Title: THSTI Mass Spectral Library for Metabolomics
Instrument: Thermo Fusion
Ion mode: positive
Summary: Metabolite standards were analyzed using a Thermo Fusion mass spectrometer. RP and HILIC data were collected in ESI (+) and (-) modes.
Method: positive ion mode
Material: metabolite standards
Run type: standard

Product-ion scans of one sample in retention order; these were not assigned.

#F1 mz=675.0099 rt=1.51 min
205.9608, 1.00
189.9868, 0.53
508.0091, 0.48
356.9843, 0.35
341.0121, 0.22
523.9812, 0.09
420.9946, 0.07
205.1010, 0.06
176.1776, 0.06

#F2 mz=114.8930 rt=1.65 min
79.0540, 1.00
72.0805, 0.82
69.0697, 0.54
96.0806, 0.49
97.0644, 0.28
91.0571, 0.26

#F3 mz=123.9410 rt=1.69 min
83.0601, 1.00
96.0635, 0.50
95.0601, 0.30
96.0442, 0.26
112.9015, 0.25

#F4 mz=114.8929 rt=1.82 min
79.0540, 1.00
96.0804, 0.68
72.0805, 0.61
69.0697, 0.36
80.0575, 0.31

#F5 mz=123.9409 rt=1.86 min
83.0601, 1.00
80.0491, 0.47
96.0636, 0.27

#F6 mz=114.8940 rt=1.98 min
79.0540, 1.00
96.0806, 0.74
69.0697, 0.52
72.0808, 0.47
58.9779, 0.26

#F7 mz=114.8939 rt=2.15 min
79.0539, 1.00
96.0803, 0.82
72.0805, 0.38
114.8924, 0.38
69.0698, 0.31
97.0646, 0.28

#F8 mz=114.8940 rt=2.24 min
79.0539, 1.00
96.0805, 0.78
72.0805, 0.74
69.0697, 0.43
70.0649, 0.30
74.0595, 0.30

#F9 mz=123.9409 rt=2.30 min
83.0601, 1.00
82.0523, 0.45
80.0493, 0.34
112.0391, 0.34
107.0603, 0.33
96.0635, 0.31
98.0376, 0.26

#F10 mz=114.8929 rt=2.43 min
74.0962, 1.00
79.0539, 0.93
72.0805, 0.75
69.0696, 0.51
96.0806, 0.46
74.0596, 0.25
114.8926, 0.24

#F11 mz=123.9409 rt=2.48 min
83.0601, 1.00
82.0522, 0.52
82.9448, 0.43
53.0418, 0.35
104.1353, 0.33

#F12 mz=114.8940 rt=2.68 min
79.0539, 1.00
96.0803, 0.82
72.0808, 0.57
69.0697, 0.54
114.8926, 0.39
59.0031, 0.29
111.1056, 0.29

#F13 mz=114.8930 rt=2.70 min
72.0807, 1.00
79.0540, 0.76
96.0807, 0.53
52.9937, 0.21

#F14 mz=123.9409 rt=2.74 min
83.0601, 1.00
96.0637, 0.34
86.1015, 0.33
107.0601, 0.33
83.9933, 0.33
95.1005, 0.28
107.9530, 0.27
83.1100, 0.27
74.9209, 0.27
88.9334, 0.26

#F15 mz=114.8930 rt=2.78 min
79.0540, 1.00
96.0804, 0.73
72.0806, 0.63
97.0646, 0.38
95.0490, 0.36
73.1007, 0.25

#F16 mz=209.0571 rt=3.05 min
154.0031, 1.00
209.0563, 0.30
136.9767, 0.21
177.0189, 0.15
79.9556, 0.14
122.9611, 0.07
74.0711, 0.05
178.0139, 0.05

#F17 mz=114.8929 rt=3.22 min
79.0541, 1.00
72.0806, 0.80
96.0804, 0.62
58.9291, 0.21

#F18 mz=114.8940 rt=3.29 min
72.0806, 1.00
79.0540, 0.93
96.0805, 0.91
69.0697, 0.53
59.0375, 0.33
97.0643, 0.32

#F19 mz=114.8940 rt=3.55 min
72.0806, 1.00
79.0540, 0.97
96.0804, 0.76
69.0697, 0.44
97.0644, 0.35
63.9408, 0.29
75.0949, 0.25

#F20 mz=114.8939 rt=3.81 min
79.0541, 1.00
96.0803, 0.66
72.0806, 0.54
69.0696, 0.23

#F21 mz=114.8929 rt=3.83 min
79.0539, 1.00
96.0806, 0.69
72.0805, 0.66
69.0697, 0.40
61.9441, 0.29
70.0553, 0.26

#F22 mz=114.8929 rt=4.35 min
79.0541, 1.00
72.0805, 0.75
96.0806, 0.60
69.0697, 0.43

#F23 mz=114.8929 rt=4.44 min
96.0806, 1.00
79.0539, 0.84
72.0806, 0.81
69.0697, 0.36
89.1177, 0.31
74.0599, 0.30

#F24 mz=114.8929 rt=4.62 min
79.0540, 1.00
96.0805, 0.80
72.0806, 0.55
97.0646, 0.40
70.0649, 0.34
69.0696, 0.28
102.8533, 0.26

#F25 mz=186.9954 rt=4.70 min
104.9921, 1.00
179.0784, 0.05
92.9941, 0.05

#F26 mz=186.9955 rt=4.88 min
104.9921, 1.00
112.8956, 0.06
172.8226, 0.05
169.9530, 0.05
143.8353, 0.05
60.9684, 0.04

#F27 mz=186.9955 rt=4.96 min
104.9921, 1.00
174.9150, 0.05
70.9022, 0.05
88.0213, 0.05

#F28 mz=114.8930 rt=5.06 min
72.0806, 1.00
79.0540, 1.00
96.0805, 0.69
69.0697, 0.35

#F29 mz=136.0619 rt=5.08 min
136.0615, 1.00
119.0350, 0.27
92.0242, 0.05
65.0131, 0.03
68.0421, 0.03

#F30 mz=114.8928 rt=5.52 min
72.0807, 1.00
79.0540, 0.62
96.0806, 0.42
97.0644, 0.21

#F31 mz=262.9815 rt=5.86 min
104.9921, 1.00
98.9186, 0.18
180.9777, 0.16
198.9884, 0.10
144.9271, 0.07
78.9555, 0.07
116.8965, 0.06
248.7271, 0.06
147.9712, 0.05
139.0805, 0.04
58.0077, 0.04

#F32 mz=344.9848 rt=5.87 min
104.9921, 1.00
262.9805, 0.67
144.9269, 0.10

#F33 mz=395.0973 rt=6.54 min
182.0217, 1.00
395.0957, 0.40
183.0058, 0.39
180.0060, 0.36
290.0898, 0.34
351.1058, 0.27
198.0166, 0.21
171.0059, 0.21
200.0322, 0.20
210.0278, 0.18
278.0905, 0.16
349.0896, 0.14
305.1013, 0.13
144.9268, 0.13
223.0482, 0.10
53.9271, 0.08
363.8245, 0.07
107.8957, 0.06
152.9954, 0.06
94.0025, 0.06
302.2169, 0.06
181.0226, 0.06
86.8636, 0.06

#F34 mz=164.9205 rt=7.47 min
119.0187, 1.00
142.0345, 0.59
101.0082, 0.51
137.0288, 0.14
124.0241, 0.12
82.9976, 0.11
160.0448, 0.09
107.0602, 0.06
154.1949, 0.04

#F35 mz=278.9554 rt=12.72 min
149.0228, 1.00
121.0280, 0.07
110.1128, 0.07
83.8701, 0.07
105.0292, 0.06
56.0088, 0.05

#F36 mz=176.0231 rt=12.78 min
118.0860, 1.00
98.9751, 0.14
154.9293, 0.07
55.0804, 0.07

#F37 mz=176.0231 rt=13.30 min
118.0860, 1.00
98.9750, 0.11
116.9854, 0.08
59.9286, 0.07
153.9230, 0.06
77.0498, 0.06

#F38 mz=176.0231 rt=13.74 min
118.0860, 1.00
98.9750, 0.15
116.9854, 0.14
59.9384, 0.05

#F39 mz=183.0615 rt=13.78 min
119.0187, 1.00
142.0344, 0.76
160.0449, 0.53
101.0082, 0.47
137.0291, 0.13
178.0553, 0.10
136.0448, 0.09
118.0345, 0.08
100.9792, 0.07
82.9975, 0.07
118.9819, 0.07
134.8321, 0.07
100.9710, 0.07

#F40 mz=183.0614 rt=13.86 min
119.0186, 1.00
142.0345, 0.84
160.0449, 0.63
101.0081, 0.56
124.0239, 0.18
100.9794, 0.13
82.9976, 0.13
100.9711, 0.12
137.0291, 0.11
118.0347, 0.10
178.0548, 0.09
136.9917, 0.08
66.0324, 0.07
57.9850, 0.07

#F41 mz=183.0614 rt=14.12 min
119.0186, 1.00
142.0345, 0.69
101.0081, 0.47
160.0448, 0.40
178.0553, 0.12
137.0293, 0.12
124.0240, 0.12
100.9711, 0.11
82.9975, 0.11
118.0346, 0.08
100.0242, 0.08
111.0917, 0.06
118.9822, 0.06

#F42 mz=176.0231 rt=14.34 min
118.0860, 1.00
98.9752, 0.49
116.9856, 0.28
134.9961, 0.21
109.0096, 0.06

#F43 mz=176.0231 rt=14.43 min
118.0860, 1.00
98.9753, 0.61
116.9859, 0.31
134.9962, 0.24
78.0691, 0.06
128.1560, 0.06
152.0599, 0.06
121.8396, 0.06

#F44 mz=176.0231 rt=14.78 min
98.9752, 1.00
118.0860, 0.93
116.9856, 0.47
134.9962, 0.21
67.9062, 0.06

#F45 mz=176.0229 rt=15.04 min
118.0860, 1.00
98.9752, 0.61
116.9856, 0.50
134.9960, 0.23
128.8361, 0.06
79.0144, 0.06
132.1362, 0.06
60.0543, 0.06
55.0641, 0.06
99.9814, 0.06
128.8847, 0.06

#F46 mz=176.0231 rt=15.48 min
118.0860, 1.00
98.9752, 0.66
116.9856, 0.50
134.9963, 0.10
126.0521, 0.06
103.0266, 0.06

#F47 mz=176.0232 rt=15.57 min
118.0861, 1.00
98.9752, 0.56
116.9857, 0.36
134.9960, 0.16
57.9016, 0.05
68.9204, 0.05

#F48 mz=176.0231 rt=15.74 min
118.0860, 1.00
98.9752, 0.70
116.9854, 0.42
134.9960, 0.17
72.9240, 0.07
121.9386, 0.05

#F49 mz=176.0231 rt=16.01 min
118.0860, 1.00
98.9752, 0.50
116.9856, 0.33
134.9962, 0.08
112.0195, 0.07
87.8896, 0.06
151.0108, 0.06
166.8996, 0.06
107.9456, 0.06
109.9936, 0.05
